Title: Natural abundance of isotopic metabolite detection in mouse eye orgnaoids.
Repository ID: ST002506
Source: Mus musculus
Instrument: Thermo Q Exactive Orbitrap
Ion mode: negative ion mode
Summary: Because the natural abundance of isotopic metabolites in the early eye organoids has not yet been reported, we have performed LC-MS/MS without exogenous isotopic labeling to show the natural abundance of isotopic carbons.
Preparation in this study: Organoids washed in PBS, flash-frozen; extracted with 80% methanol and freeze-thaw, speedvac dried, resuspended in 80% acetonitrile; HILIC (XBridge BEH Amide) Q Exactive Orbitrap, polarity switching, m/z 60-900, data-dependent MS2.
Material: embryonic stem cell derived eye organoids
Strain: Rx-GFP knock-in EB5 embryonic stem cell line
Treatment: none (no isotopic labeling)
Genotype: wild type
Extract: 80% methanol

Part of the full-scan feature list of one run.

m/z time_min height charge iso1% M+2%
92.035 17.22 1.3e7 - - -
105.038 17.30 7.4e6 - - -
89.025 17.41 1.2e8 1 0 -
145.098 17.41 4.6e7 1 6 -
61.018 17.41 1.2e6 - - -
88.041 17.44 7.9e6 - - -
105.038 17.44 7.1e6 - - -
91.051 17.44 1.8e6 - - -
61.018 17.74 1.1e6 - - -
92.035 17.79 1.5e7 - - -
88.041 17.79 8.2e6 1 6 -
90.028 17.79 4.3e6 - - -
91.051 17.79 1.9e6 - - -
92.035 17.87 1.2e7 - - -
91.051 17.90 1.8e6 - - -
61.018 17.96 1.1e6 - - -
60.017 17.98 1.8e6 - - -
92.035 18.15 1.8e7 - - -
89.028 18.18 1.0e6 - - -
89.025 18.20 1.4e8 - - -
60.017 18.26 1.7e6 - - -
89.022 18.31 1.1e6 - - -
61.018 18.31 1.1e6 - - -
60.017 18.34 1.5e6 - - -
89.025 18.37 1.6e8 1 3 -
92.035 18.37 2.0e7 - - -
105.038 18.37 1.0e7 1 2 1
131.091 18.37 1.6e6 - - -
60.017 18.48 1.8e6 - - -
61.018 18.56 1.1e6 - - -
92.035 18.67 2.1e7 - - -
89.025 18.69 1.6e8 - - -
91.031 18.69 8.1e5 - - -
60.017 18.78 1.5e6 - - -
92.035 18.83 2.1e7 - - -
105.038 18.83 9.3e6 - - -
89.025 18.86 1.6e8 1 3 -
114.056 18.86 6.8e6 - - -
131.091 18.86 1.5e6 - - -
117.056 18.86 8.5e5 - - -
88.041 18.89 9.6e6 - - -
91.051 18.91 2.1e6 - - -
61.018 18.91 1.2e6 - - -
92.035 18.97 1.5e7 - - -
90.028 19.00 5.4e6 - - -
91.051 19.05 1.8e6 - - -
60.017 19.05 1.5e6 - - -
89.025 19.19 1.5e8 1 3 1
92.035 19.19 2.0e7 - - -
105.038 19.19 9.3e6 - - -
60.017 19.19 1.6e6 - - -
88.041 19.21 9.5e6 1 3 -
60.017 19.21 1.6e6 - - -
91.051 19.32 2.0e6 - - -
61.018 19.32 9.7e5 - - -
88.041 19.38 1.0e7 1 3 -
60.017 19.40 1.8e6 - - -
92.035 19.43 2.1e7 - - -
89.025 19.46 1.2e8 1 4 1
74.025 19.49 8.0e5 1 4 -
89.025 19.51 1.6e8 1 3 1
61.018 19.51 1.2e6 - - -
60.017 19.57 1.5e6 - - -
117.056 19.60 9.4e5 - - -
119.035 19.60 8.9e5 - - -
88.041 19.62 1.0e7 1 5 -
89.025 19.71 1.5e8 1 3 -
61.018 19.79 1.2e6 - - -
119.035 19.82 9.1e5 - - -
92.035 19.84 1.6e7 - - -
88.041 19.84 9.8e6 - - -
172.958 19.84 2.8e6 - - -
196.994 19.84 8.2e5 - - -
105.038 19.90 1.0e7 - - -
61.018 19.95 1.1e6 - - -
74.025 19.95 7.8e5 - - -
89.025 19.98 1.5e8 - - -
92.035 19.98 1.9e7 - - -
91.051 19.98 2.2e6 - - -
105.038 20.01 1.1e7 - - -
60.017 20.01 1.9e6 - - -
61.988 20.01 8.6e5 - - -
89.025 20.03 1.6e8 - - -
88.041 20.03 1.2e7 1 3 2
61.018 20.03 1.1e6 - - -
111.020 20.14 1.2e6 - - -
92.035 20.17 2.2e7 - - -
61.018 20.23 9.8e5 - - -
92.035 20.28 2.2e7 - - -
119.035 20.31 1.1e6 - - -
60.017 20.42 1.5e6 - - -
88.041 20.45 1.0e7 1 3 -
61.018 20.45 1.2e6 - - -
61.988 20.45 8.5e5 - - -
74.025 20.45 8.0e5 - - -
89.025 20.47 1.8e8 1 3 -
60.017 20.47 1.7e6 - - -
129.056 20.47 1.7e6 - - -
119.035 20.47 1.4e6 - - -
87.009 20.47 8.3e5 - - -
91.051 20.50 1.9e6 - - -
89.023 20.58 1.4e6 - - -
92.035 20.64 2.3e7 - - -
89.022 20.64 1.4e6 - - -
117.056 20.64 1.2e6 - - -
89.028 20.64 1.2e6 - - -
61.988 20.64 8.0e5 - - -
60.017 20.69 1.6e6 - - -
92.035 20.75 1.7e7 - - -
88.041 20.75 9.1e6 - - -
61.018 20.75 8.6e5 - - -
119.035 20.80 1.5e6 - - -
